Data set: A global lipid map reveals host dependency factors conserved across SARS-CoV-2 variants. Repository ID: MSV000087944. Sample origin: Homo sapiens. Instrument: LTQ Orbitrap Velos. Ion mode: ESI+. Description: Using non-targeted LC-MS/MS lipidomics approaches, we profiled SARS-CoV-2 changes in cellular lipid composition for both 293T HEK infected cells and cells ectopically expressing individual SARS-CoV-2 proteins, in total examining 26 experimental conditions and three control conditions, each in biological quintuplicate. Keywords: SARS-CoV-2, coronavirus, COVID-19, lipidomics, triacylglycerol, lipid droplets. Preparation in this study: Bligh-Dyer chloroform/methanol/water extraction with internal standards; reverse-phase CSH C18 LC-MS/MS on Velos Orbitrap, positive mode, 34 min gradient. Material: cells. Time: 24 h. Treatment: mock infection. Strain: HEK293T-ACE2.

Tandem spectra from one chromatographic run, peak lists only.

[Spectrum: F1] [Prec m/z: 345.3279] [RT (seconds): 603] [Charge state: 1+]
97.106 : 6
121.070 : 6
135.045 : 9
149.166 : 6
252.266 : 12
253.246 : 31
270.293 : 28
271.272 : 100
289.254 : 12
327.296 : 11

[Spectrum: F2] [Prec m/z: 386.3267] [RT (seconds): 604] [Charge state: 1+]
183.093 : 4
197.154 : 5
255.190 : 19
298.316 : 9
325.346 : 76
326.356 : 100
327.268 : 5
343.322 : 4
369.363 : 8
386.332 : 74

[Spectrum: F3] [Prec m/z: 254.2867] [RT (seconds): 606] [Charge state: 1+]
121.058 : 100
122.120 : 10
135.067 : 79
136.082 : 23
149.112 : 37
150.184 : 18
158.144 : 21
163.096 : 15
172.165 : 21
236.199 : 17

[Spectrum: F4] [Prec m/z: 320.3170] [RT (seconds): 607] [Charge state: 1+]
122.947 : 10
178.210 : 9
179.165 : 10
197.134 : 9
246.175 : 8
260.258 : 13
278.258 : 15
292.285 : 8
302.283 : 88
303.239 : 100

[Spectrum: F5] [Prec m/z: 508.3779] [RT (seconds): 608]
181.063 : 36
184.100 : 22
240.026 : 52
283.234 : 14
367.447 : 10
448.443 : 14
472.410 : 11
490.314 : 100
491.339 : 17
508.382 : 54

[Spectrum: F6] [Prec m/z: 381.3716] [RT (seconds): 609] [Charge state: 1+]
123.069 : 8
292.243 : 8
293.201 : 4
307.331 : 5
319.340 : 5
321.147 : 13
335.343 : 8
345.386 : 11
363.294 : 100
364.235 : 9

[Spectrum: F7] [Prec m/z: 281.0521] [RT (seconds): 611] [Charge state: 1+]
123.106 : 10
171.145 : 10
181.144 : 12
217.182 : 9
221.127 : 11
235.233 : 19
239.134 : 12
245.209 : 26
262.143 : 19
263.167 : 100

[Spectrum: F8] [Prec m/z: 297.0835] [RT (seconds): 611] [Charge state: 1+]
95.086 : 53
109.101 : 76
121.102 : 49
123.117 : 47
128.107 : 42
142.123 : 46
209.079 : 61
239.126 : 42
279.232 : 100
281.054 : 53

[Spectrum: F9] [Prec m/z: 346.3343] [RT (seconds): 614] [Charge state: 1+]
254.240 : 56
271.313 : 30
272.331 : 100
285.901 : 14
287.048 : 12
290.174 : 17
301.115 : 20
311.233 : 16
328.219 : 78
329.152 : 48

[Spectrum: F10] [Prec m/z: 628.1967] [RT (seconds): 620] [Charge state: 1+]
540.520 : 13
565.512 : 15
567.607 : 12
568.342 : 20
569.632 : 10
570.346 : 10
584.493 : 15
609.501 : 63
610.506 : 100
611.456 : 21

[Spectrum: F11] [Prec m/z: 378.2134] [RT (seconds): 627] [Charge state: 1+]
97.126 : 7
282.276 : 9
290.303 : 12
304.148 : 9
318.192 : 21
319.354 : 9
320.175 : 9
332.278 : 6
360.282 : 100
361.252 : 31

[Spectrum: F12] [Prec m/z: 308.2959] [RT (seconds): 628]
128.057 : 36
156.088 : 40
170.138 : 62
176.114 : 48
184.158 : 34
198.176 : 33
218.117 : 39
245.163 : 76
263.289 : 43
290.193 : 100

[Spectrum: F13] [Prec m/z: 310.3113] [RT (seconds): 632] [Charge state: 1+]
228.233 : 26
310.312 : 100

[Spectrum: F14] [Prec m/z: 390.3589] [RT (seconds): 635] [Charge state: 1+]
123.124 : 8
151.058 : 11
291.037 : 14
330.217 : 14
345.309 : 31
354.164 : 9
355.203 : 8
371.726 : 11
372.339 : 100
373.279 : 27

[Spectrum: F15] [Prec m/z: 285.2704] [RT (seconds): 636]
81.112 : 30
111.141 : 23
122.156 : 30
126.156 : 19
135.132 : 30
136.166 : 60
163.181 : 21
164.157 : 29
220.168 : 100
238.231 : 62

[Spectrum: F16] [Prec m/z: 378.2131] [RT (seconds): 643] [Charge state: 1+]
99.119 : 9
123.058 : 12
318.247 : 19
332.404 : 12
334.321 : 10
336.328 : 10
342.301 : 12
359.438 : 10
360.289 : 100
361.244 : 25

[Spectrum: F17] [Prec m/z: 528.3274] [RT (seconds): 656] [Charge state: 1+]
130.982 : 100
197.018 : 48
209.042 : 35
225.067 : 70
251.156 : 15
301.089 : 73
329.261 : 15
405.170 : 50
509.368 : 31
510.451 : 45

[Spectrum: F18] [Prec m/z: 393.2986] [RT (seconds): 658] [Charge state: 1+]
123.142 : 8
137.078 : 8
151.154 : 14
305.336 : 7
333.254 : 13
335.233 : 11
347.268 : 13
357.281 : 14
375.339 : 100
376.226 : 14

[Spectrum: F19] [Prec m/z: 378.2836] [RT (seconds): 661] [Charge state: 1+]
100.112 : 87
135.081 : 100
378.284 : 26

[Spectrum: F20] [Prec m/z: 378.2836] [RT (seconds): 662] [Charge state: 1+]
100.121 : 100
135.027 : 91
360.250 : 11
361.315 : 2

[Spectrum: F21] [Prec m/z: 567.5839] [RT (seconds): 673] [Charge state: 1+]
284.283 : 100
479.316 : 3
503.243 : 3
507.358 : 11
508.441 : 3
511.286 : 3
521.549 : 9
531.507 : 5
549.451 : 36
550.483 : 13

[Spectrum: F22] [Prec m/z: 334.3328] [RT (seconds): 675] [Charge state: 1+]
96.103 : 32
109.102 : 31
123.082 : 51
231.276 : 35
264.318 : 31
285.295 : 100
316.193 : 90
316.230 : 74
316.303 : 34
317.286 : 58

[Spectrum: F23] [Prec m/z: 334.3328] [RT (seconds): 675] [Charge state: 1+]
101.069 : 10
171.139 : 10
236.148 : 11
264.309 : 11
274.141 : 19
298.238 : 14
299.215 : 12
306.304 : 11
316.263 : 96
317.300 : 100

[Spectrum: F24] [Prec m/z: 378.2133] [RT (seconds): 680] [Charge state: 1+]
135.002 : 100
179.133 : 4
254.063 : 4
318.193 : 13
320.230 : 7
327.360 : 6
342.292 : 4
350.390 : 6
360.291 : 69
361.230 : 11

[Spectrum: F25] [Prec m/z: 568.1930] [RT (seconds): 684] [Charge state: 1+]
295.193 : 20
370.971 : 41
401.364 : 95
505.442 : 20
508.378 : 15
519.040 : 100
523.425 : 23
549.417 : 70
550.410 : 88
551.326 : 22

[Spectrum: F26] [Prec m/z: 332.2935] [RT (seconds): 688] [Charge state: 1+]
240.271 : 1
332.294 : 100

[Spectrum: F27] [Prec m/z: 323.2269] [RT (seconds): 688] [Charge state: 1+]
123.104 : 9
155.171 : 7
178.989 : 11
235.156 : 9
263.254 : 18
265.219 : 19
277.342 : 10
287.315 : 12
305.204 : 100
306.310 : 10

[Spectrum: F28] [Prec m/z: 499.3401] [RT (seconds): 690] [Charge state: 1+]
253.218 : 11
267.215 : 11
295.121 : 11
369.234 : 19
425.337 : 21
439.374 : 26
441.243 : 16
453.374 : 13
481.314 : 100
482.462 : 18

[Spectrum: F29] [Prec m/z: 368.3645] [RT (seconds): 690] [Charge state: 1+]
130.040 : 13
238.149 : 10
294.238 : 11
308.233 : 100
309.335 : 13
322.293 : 12
324.303 : 42
326.299 : 11
332.298 : 20
350.332 : 97

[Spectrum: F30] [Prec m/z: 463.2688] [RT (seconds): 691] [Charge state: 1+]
301.088 : 100
302.150 : 4
351.122 : 27
444.369 : 5
445.360 : 15

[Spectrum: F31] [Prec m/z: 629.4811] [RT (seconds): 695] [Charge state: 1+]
323.322 : 18
499.419 : 17
541.547 : 12
569.494 : 24
583.578 : 10
585.529 : 11
593.534 : 12
610.633 : 16
611.572 : 100
612.569 : 16

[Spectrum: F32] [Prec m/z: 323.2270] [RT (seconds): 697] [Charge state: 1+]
123.117 : 14
179.139 : 15
193.232 : 8
209.194 : 14
235.111 : 15
263.234 : 24
265.243 : 13
277.196 : 12
287.244 : 20
305.147 : 100

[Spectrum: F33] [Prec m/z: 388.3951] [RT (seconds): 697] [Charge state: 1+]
90.992 : 9
122.112 : 4
123.141 : 3
181.111 : 3
296.359 : 100
325.159 : 7
328.191 : 5
343.245 : 6
370.233 : 20
371.192 : 18

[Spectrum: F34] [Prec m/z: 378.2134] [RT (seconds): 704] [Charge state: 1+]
99.091 : 8
109.093 : 8
123.040 : 12
134.982 : 46
290.319 : 13
318.266 : 12
320.323 : 9
336.296 : 8
360.274 : 100
361.272 : 18

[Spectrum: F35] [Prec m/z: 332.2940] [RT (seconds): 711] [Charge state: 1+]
94.065 : 4
332.295 : 100

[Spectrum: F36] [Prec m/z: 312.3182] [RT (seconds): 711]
311.261 : 5
311.316 : 100
311.380 : 1
312.179 : 1
312.270 : 19
312.321 : 22

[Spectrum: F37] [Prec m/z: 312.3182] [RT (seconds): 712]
128.137 : 53
142.101 : 68
143.166 : 51
156.126 : 76
227.220 : 59
241.231 : 73
248.257 : 100
255.227 : 58
266.279 : 67
294.239 : 52

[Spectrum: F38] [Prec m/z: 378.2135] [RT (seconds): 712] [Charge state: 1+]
100.124 : 30
123.116 : 8
135.036 : 29
290.323 : 10
318.234 : 20
336.293 : 8
342.297 : 10
350.310 : 10
360.255 : 100
361.214 : 16

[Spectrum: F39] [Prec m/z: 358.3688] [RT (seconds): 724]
268.056 : 24
269.025 : 59
270.072 : 100
271.112 : 10
274.282 : 9
284.341 : 10
298.335 : 14
313.282 : 24
340.272 : 71
341.304 : 65

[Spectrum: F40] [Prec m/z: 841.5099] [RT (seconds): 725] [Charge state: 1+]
581.461 : 100
753.723 : 3
767.533 : 3
781.606 : 3
805.678 : 3
822.989 : 4
823.693 : 10

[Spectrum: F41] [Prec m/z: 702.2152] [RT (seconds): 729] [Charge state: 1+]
110.855 : 15
171.994 : 18
184.074 : 100
203.033 : 15
227.200 : 33
583.718 : 17
613.549 : 17
639.594 : 17
683.578 : 49
684.583 : 44

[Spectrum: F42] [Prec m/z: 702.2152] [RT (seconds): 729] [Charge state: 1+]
355.050 : 14
371.040 : 17
429.087 : 17
445.196 : 24
613.635 : 19
641.535 : 19
642.560 : 22
666.529 : 24
683.530 : 93
684.567 : 100

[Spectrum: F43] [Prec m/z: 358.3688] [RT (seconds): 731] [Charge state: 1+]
174.913 : 17
247.284 : 38
265.296 : 53
268.084 : 14
269.046 : 19
270.088 : 47
288.204 : 13
313.252 : 21
340.269 : 100
341.184 : 77

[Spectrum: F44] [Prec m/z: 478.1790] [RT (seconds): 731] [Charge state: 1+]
311.277 : 25
371.040 : 26
389.338 : 10
415.355 : 6
418.327 : 11
419.329 : 6
442.360 : 6
459.439 : 100
460.419 : 93
461.359 : 93

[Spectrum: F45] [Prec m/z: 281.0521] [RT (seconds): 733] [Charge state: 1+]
123.148 : 12
181.161 : 10
193.123 : 13
221.166 : 22
223.188 : 21
235.160 : 24
239.221 : 10
245.166 : 32
263.165 : 100
264.196 : 10

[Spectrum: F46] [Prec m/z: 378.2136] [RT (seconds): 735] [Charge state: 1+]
115.080 : 7
123.048 : 11
135.040 : 21
191.147 : 6
318.279 : 13
342.321 : 8
350.382 : 7
359.366 : 12
360.297 : 100
361.372 : 7

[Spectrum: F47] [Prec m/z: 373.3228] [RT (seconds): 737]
128.981 : 43
130.015 : 30
131.073 : 24
147.086 : 28
243.233 : 30
259.132 : 28
260.147 : 79
261.164 : 100
355.285 : 29
357.080 : 91

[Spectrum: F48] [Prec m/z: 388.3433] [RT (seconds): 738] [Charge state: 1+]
97.065 : 84
115.076 : 55
121.101 : 100
123.081 : 52
153.878 : 54
162.103 : 74
255.123 : 73
256.125 : 91
344.946 : 51
353.682 : 49

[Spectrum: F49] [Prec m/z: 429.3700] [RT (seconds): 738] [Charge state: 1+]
109.101 : 63
123.117 : 66
163.148 : 55
181.084 : 53
191.179 : 57
341.018 : 66
341.158 : 69
359.029 : 99
395.335 : 63
411.309 : 100

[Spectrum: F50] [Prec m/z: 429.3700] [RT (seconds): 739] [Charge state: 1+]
123.154 : 14
297.158 : 8
341.104 : 38
355.280 : 13
369.137 : 23
371.240 : 10
384.357 : 11
393.292 : 9
411.302 : 100
412.285 : 18

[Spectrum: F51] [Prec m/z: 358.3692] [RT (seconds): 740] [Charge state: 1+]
113.082 : 4
155.132 : 3
270.227 : 3
283.280 : 3
295.214 : 4
298.210 : 6
322.282 : 4
340.312 : 39
341.293 : 23
358.372 : 100

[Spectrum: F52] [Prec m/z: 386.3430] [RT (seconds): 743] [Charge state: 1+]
151.095 : 10
205.219 : 9
259.205 : 9
261.256 : 18
304.248 : 100
305.289 : 9
326.325 : 9
341.258 : 24
368.249 : 47
369.213 : 26

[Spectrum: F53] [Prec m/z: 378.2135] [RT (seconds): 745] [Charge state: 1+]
98.997 : 7
100.100 : 8
123.050 : 8
134.974 : 12
318.268 : 12
320.261 : 6
336.398 : 6
342.073 : 7
360.244 : 100
361.369 : 15

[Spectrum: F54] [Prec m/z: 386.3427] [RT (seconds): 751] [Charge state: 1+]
95.127 : 7
123.077 : 8
304.237 : 100
323.213 : 9
324.299 : 9
325.939 : 9
340.192 : 6
341.274 : 26
368.125 : 39
369.191 : 29

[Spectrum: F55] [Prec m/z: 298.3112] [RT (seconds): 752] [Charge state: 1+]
280.234 : 1
298.311 : 100

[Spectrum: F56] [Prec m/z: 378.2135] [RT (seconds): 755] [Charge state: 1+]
100.085 : 13
113.045 : 6
123.026 : 7
135.153 : 8
318.261 : 11
342.078 : 8
350.389 : 8
359.282 : 12
360.266 : 100
361.358 : 13

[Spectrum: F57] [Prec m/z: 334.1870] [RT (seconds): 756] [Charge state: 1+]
97.065 : 59
113.060 : 37
123.117 : 39
274.180 : 48
278.191 : 62
316.156 : 35
316.192 : 100
316.229 : 74

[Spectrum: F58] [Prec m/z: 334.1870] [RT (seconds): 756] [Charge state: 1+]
97.135 : 23
113.028 : 23
115.037 : 20
123.122 : 17
149.160 : 19
169.149 : 16
274.205 : 23
305.319 : 17
316.243 : 100
317.269 : 32

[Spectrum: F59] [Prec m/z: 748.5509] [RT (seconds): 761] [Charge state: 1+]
184.004 : 100
687.884 : 2
688.575 : 3
729.585 : 10
730.613 : 40

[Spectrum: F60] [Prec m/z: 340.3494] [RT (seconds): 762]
257.289 : 100
258.277 : 11

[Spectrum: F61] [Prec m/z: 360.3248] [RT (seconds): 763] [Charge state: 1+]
359.262 : 3
359.334 : 3
359.372 : 48
360.185 : 1
360.236 : 1
360.268 : 15
360.325 : 100
360.372 : 6

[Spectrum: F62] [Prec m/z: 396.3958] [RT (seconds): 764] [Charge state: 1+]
95.067 : 7
122.995 : 11
137.073 : 8
151.136 : 7
336.213 : 16
337.279 : 9
350.299 : 7
360.432 : 18
378.241 : 100
379.247 : 22

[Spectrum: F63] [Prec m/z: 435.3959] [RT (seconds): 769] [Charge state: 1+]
109.085 : 3
151.109 : 3
166.202 : 4
194.216 : 6
208.149 : 6
264.260 : 80
310.386 : 9
346.280 : 100
353.325 : 14
417.325 : 27

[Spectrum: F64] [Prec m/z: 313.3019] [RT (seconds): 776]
312.270 : 11
312.299 : 100
312.327 : 2
312.351 : 1
312.365 : 1
313.272 : 3
313.302 : 14

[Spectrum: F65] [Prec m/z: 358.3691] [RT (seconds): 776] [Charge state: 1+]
357.243 : 1
357.320 : 1
357.357 : 15
358.255 : 11
358.301 : 1
358.324 : 2
358.333 : 1
358.369 : 100

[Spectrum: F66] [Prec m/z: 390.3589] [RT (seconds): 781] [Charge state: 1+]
168.875 : 8
197.204 : 9
253.145 : 10
327.146 : 10
332.291 : 9
344.190 : 9
345.189 : 14
372.422 : 100
373.308 : 54
381.281 : 9

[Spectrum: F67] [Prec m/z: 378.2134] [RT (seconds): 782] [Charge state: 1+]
97.119 : 7
123.154 : 11
137.129 : 6
154.966 : 7
290.318 : 7
318.310 : 14
320.262 : 6
342.374 : 9
360.385 : 100
361.365 : 20

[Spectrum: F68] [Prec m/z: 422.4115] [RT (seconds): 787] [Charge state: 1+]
254.294 : 5
334.334 : 4
362.335 : 11
363.278 : 8
364.357 : 10
375.868 : 4
379.213 : 5
386.407 : 10
404.256 : 100
405.338 : 18

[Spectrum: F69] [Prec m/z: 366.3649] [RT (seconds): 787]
100.101 : 84
101.128 : 33
239.206 : 12
248.240 : 38
266.268 : 27
267.260 : 14
282.301 : 34
283.277 : 100
295.296 : 14
309.317 : 13

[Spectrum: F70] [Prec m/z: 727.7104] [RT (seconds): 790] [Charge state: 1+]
364.301 : 100
664.664 : 5
667.429 : 13
669.601 : 6
681.597 : 5
682.491 : 12
691.602 : 5
708.789 : 9
709.603 : 41
710.555 : 16

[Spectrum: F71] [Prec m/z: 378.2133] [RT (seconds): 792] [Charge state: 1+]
99.094 : 6
123.155 : 13
135.059 : 6
248.215 : 8
318.249 : 9
320.315 : 8
336.303 : 7
342.248 : 8
360.192 : 100
361.269 : 15

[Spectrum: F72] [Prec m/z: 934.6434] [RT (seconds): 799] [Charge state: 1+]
527.202 : 9
692.747 : 13
693.362 : 18
731.559 : 26
748.048 : 16
749.182 : 100
787.424 : 15
804.897 : 13
843.690 : 10
916.685 : 11

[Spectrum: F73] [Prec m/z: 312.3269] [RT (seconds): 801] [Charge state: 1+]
283.284 : 1
312.327 : 100

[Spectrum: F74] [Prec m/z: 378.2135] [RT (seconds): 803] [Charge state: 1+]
97.132 : 7
123.053 : 13
290.269 : 7
316.317 : 7
318.330 : 24
319.791 : 9
333.273 : 8
359.304 : 8
360.288 : 100
361.273 : 18

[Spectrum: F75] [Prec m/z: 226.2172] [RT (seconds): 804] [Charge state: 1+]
136.111 : 35
138.167 : 24
141.188 : 16
150.058 : 62
155.197 : 34
166.144 : 45
180.112 : 31
193.192 : 50
208.125 : 100
209.114 : 93

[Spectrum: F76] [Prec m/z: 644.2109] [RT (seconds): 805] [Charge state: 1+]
97.102 : 61
109.102 : 100
151.149 : 43
182.884 : 61
322.097 : 45
357.881 : 46
420.000 : 42
555.514 : 62
607.455 : 59
626.547 : 91

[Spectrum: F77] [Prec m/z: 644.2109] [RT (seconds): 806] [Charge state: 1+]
556.522 : 17
570.431 : 6
581.550 : 7
582.649 : 9
584.527 : 18
595.018 : 9
608.697 : 18
625.589 : 85
626.531 : 100
627.563 : 18

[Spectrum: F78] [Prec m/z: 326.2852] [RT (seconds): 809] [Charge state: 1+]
325.274 : 15
325.331 : 8
326.164 : 1
326.195 : 6
326.286 : 100
326.338 : 9
326.375 : 11

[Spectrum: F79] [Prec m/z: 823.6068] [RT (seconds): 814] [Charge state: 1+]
123.117 : 13
202.109 : 10
283.265 : 5
284.187 : 16
324.219 : 4
340.323 : 100
366.338 : 6
402.214 : 11
623.502 : 31
823.607 : 33

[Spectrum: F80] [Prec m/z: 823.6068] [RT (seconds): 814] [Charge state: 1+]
283.248 : 10
284.156 : 19
340.292 : 69
402.194 : 17
567.445 : 8
583.467 : 4
623.491 : 100
705.594 : 15
723.736 : 13
805.532 : 8

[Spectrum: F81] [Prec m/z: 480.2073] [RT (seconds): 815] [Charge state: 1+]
295.226 : 29
313.249 : 22
419.333 : 13
420.340 : 20
433.399 : 9
443.360 : 10
444.339 : 11
461.389 : 100
462.366 : 76
463.418 : 12

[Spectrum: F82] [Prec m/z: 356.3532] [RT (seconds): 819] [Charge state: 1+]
268.216 : 10
296.224 : 30
298.160 : 10
310.158 : 8
311.208 : 15
314.333 : 10
320.276 : 12
321.269 : 11
338.289 : 100
339.385 : 51

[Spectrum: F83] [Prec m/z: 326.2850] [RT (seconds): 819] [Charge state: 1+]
325.275 : 12
325.311 : 2
325.333 : 1
326.166 : 1
326.196 : 5
326.286 : 100
326.315 : 2
326.335 : 3
326.379 : 10

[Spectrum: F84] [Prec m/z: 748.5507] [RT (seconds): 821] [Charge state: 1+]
183.977 : 90
476.311 : 52
494.303 : 100
504.327 : 23
522.306 : 46
687.609 : 4
688.587 : 6
729.605 : 12
730.563 : 30
731.517 : 6

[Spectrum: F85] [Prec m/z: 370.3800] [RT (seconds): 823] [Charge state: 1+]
97.102 : 55
123.081 : 70
123.117 : 60
222.151 : 70
238.145 : 100
255.123 : 65
312.318 : 52
328.084 : 71
352.212 : 73
352.248 : 43

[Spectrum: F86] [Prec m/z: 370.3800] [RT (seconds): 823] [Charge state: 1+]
220.056 : 10
227.164 : 12
296.043 : 13
310.372 : 19
312.279 : 12
325.198 : 16
327.195 : 8
334.319 : 22
352.223 : 100
353.264 : 34

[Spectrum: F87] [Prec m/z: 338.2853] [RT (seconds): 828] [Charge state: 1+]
111.136 : 4
198.235 : 4
212.257 : 4
226.251 : 4
240.265 : 7
254.319 : 7
282.287 : 4
303.330 : 48
320.301 : 13
321.373 : 100

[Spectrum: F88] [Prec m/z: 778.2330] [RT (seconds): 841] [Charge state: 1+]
171.139 : 19
184.074 : 100
185.077 : 13
186.079 : 7
227.202 : 8
264.268 : 10
309.280 : 17
598.993 : 6
606.322 : 8
640.330 : 6

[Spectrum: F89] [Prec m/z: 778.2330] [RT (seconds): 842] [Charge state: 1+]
184.084 : 30
309.330 : 30
690.643 : 22
718.644 : 30
719.583 : 18
741.652 : 19
742.590 : 26
743.304 : 26
759.688 : 99
760.732 : 100

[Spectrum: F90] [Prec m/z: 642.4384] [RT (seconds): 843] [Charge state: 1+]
505.452 : 3
519.258 : 5
582.546 : 9
584.506 : 3
598.573 : 3
606.403 : 5
607.437 : 4
623.939 : 15
624.838 : 74
625.472 : 100

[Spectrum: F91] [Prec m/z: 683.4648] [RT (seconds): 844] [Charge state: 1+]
265.266 : 20
502.501 : 40
503.605 : 31
520.595 : 16
622.733 : 12
623.606 : 15
647.549 : 17
664.626 : 37
665.586 : 100
666.615 : 13

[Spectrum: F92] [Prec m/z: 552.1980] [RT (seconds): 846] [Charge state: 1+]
295.230 : 18
463.409 : 11
489.473 : 9
491.448 : 15
492.381 : 19
507.412 : 28
516.527 : 12
533.406 : 85
534.395 : 100
535.417 : 26

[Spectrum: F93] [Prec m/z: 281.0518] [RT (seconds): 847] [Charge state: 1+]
137.106 : 9
181.167 : 13
217.235 : 8
223.065 : 9
235.077 : 15
239.240 : 10
245.222 : 16
253.207 : 6
262.258 : 13
263.215 : 100

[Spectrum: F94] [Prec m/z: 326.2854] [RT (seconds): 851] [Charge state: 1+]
186.186 : 1
326.285 : 100

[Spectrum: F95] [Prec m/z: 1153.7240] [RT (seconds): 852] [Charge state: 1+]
571.501 : 27
626.791 : 29
662.518 : 32
721.594 : 31
768.517 : 29
803.459 : 27
1094.122 : 49
1109.875 : 47
1135.316 : 100
1135.950 : 87

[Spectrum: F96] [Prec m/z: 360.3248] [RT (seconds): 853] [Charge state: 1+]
359.261 : 6
359.302 : 1
359.336 : 2
359.373 : 29
359.409 : 1
360.180 : 1
360.270 : 28
360.326 : 100
360.367 : 7
360.411 : 1

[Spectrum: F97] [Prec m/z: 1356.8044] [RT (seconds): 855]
503.669 : 58
677.580 : 46
1136.904 : 100
1153.861 : 48
1169.111 : 92
1170.461 : 55
1245.727 : 55
1320.603 : 60
1338.043 : 100
1338.971 : 91

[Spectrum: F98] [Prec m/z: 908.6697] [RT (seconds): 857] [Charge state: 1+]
227.140 : 75
255.207 : 100
487.391 : 3
515.246 : 4
889.657 : 4
890.767 : 11
891.749 : 6
908.660 : 3

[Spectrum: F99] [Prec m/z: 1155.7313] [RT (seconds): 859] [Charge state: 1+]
819.758 : 36
911.137 : 29
1025.623 : 19
1067.815 : 48
1093.999 : 47
1095.628 : 28
1096.273 : 24
1116.363 : 24
1124.092 : 20
1137.944 : 100

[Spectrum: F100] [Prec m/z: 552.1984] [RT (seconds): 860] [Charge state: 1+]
281.281 : 29
282.349 : 21
295.247 : 62
296.264 : 26
371.051 : 100
445.098 : 45
496.351 : 21
507.532 : 23
533.464 : 98
534.455 : 96

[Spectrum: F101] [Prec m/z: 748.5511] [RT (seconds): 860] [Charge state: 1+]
183.997 : 100
364.310 : 6
494.309 : 13
496.263 : 7
687.693 : 8
688.583 : 10
689.543 : 5
729.721 : 26
730.614 : 58
731.594 : 7

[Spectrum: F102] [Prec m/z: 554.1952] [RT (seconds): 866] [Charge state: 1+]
371.060 : 33
372.127 : 29
373.105 : 71
447.164 : 37
494.498 : 28
509.430 : 25
519.413 : 18
535.472 : 93
536.421 : 100
537.340 : 57

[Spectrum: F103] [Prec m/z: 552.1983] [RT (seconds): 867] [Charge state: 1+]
371.026 : 100
445.054 : 36
492.293 : 15
495.129 : 15
496.264 : 21
507.547 : 20
517.455 : 13
533.454 : 67
534.414 : 83
535.542 : 30

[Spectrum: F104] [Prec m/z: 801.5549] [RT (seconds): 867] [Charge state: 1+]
133.086 : 3
184.074 : 100
185.078 : 15
227.201 : 8
228.206 : 4
255.233 : 4
616.086 : 3
618.507 : 5
741.635 : 5
783.648 : 5

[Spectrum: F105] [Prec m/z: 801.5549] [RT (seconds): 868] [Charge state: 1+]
184.025 : 21
219.124 : 74
713.748 : 16
727.735 : 17
739.762 : 12
741.618 : 34
742.606 : 30
783.016 : 54
783.740 : 100
784.737 : 10

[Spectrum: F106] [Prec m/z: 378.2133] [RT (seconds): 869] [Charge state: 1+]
111.112 : 10
115.085 : 8
123.111 : 10
252.243 : 9
318.307 : 13
332.298 : 12
343.222 : 11
350.273 : 8
360.294 : 100
361.232 : 15

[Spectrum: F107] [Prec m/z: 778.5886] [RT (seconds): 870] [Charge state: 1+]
184.009 : 100
185.006 : 26
186.010 : 8
760.502 : 12

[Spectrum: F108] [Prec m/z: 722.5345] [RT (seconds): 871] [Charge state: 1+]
184.021 : 100
364.265 : 3
539.404 : 3
661.633 : 3
662.636 : 5
663.528 : 5
686.599 : 2
703.672 : 8
704.783 : 22
705.510 : 31

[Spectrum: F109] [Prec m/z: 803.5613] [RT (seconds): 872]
146.967 : 4
184.074 : 100
185.077 : 11
305.966 : 4
326.706 : 4
347.699 : 5
361.370 : 4
597.001 : 4
741.615 : 5
785.659 : 9

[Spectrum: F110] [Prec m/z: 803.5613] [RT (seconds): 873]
183.976 : 9
219.130 : 14
220.183 : 8
715.788 : 10
741.747 : 9
743.624 : 31
767.737 : 8
784.859 : 25
785.653 : 100
786.479 : 8

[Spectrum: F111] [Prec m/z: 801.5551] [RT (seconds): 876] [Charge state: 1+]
125.000 : 3
146.983 : 3
184.074 : 100
185.078 : 13
227.202 : 4
255.231 : 2
617.505 : 5
618.508 : 11
742.497 : 2

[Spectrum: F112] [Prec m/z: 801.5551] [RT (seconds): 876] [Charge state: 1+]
184.095 : 27
185.106 : 9
219.115 : 56
697.709 : 14
713.909 : 14
739.607 : 10
741.695 : 61
742.542 : 47
783.086 : 35
783.725 : 100

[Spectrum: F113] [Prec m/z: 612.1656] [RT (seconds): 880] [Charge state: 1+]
269.247 : 12
296.963 : 13
325.245 : 62
326.327 : 23
361.313 : 18
552.318 : 13
553.498 : 22
593.512 : 63
594.489 : 100
595.368 : 39

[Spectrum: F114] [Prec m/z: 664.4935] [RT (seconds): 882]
184.027 : 65
283.228 : 5
551.358 : 6
552.354 : 15
604.558 : 3
606.811 : 4
608.233 : 100
645.904 : 7
646.611 : 11
647.630 : 3

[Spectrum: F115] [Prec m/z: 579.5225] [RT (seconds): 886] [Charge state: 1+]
491.471 : 2
501.535 : 3
503.396 : 25
518.836 : 3
519.509 : 8
521.379 : 100
543.410 : 5
560.646 : 12
561.498 : 24
562.503 : 2

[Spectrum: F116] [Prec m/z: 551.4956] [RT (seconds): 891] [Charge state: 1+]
135.053 : 25
219.145 : 25
220.186 : 22
237.175 : 99
238.217 : 100
239.188 : 71
240.191 : 44
266.205 : 31
476.455 : 23
533.406 : 26

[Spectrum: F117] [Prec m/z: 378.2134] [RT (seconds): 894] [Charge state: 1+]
123.144 : 10
304.221 : 7
318.207 : 18
319.394 : 11
320.345 : 8
336.246 : 7
342.321 : 9
359.365 : 9
360.293 : 100
361.258 : 16

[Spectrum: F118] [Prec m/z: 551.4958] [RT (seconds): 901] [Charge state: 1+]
123.083 : 21
219.173 : 19
220.227 : 20
237.160 : 100
238.211 : 83
239.191 : 76
240.175 : 49
295.222 : 37
495.267 : 68
533.441 : 70
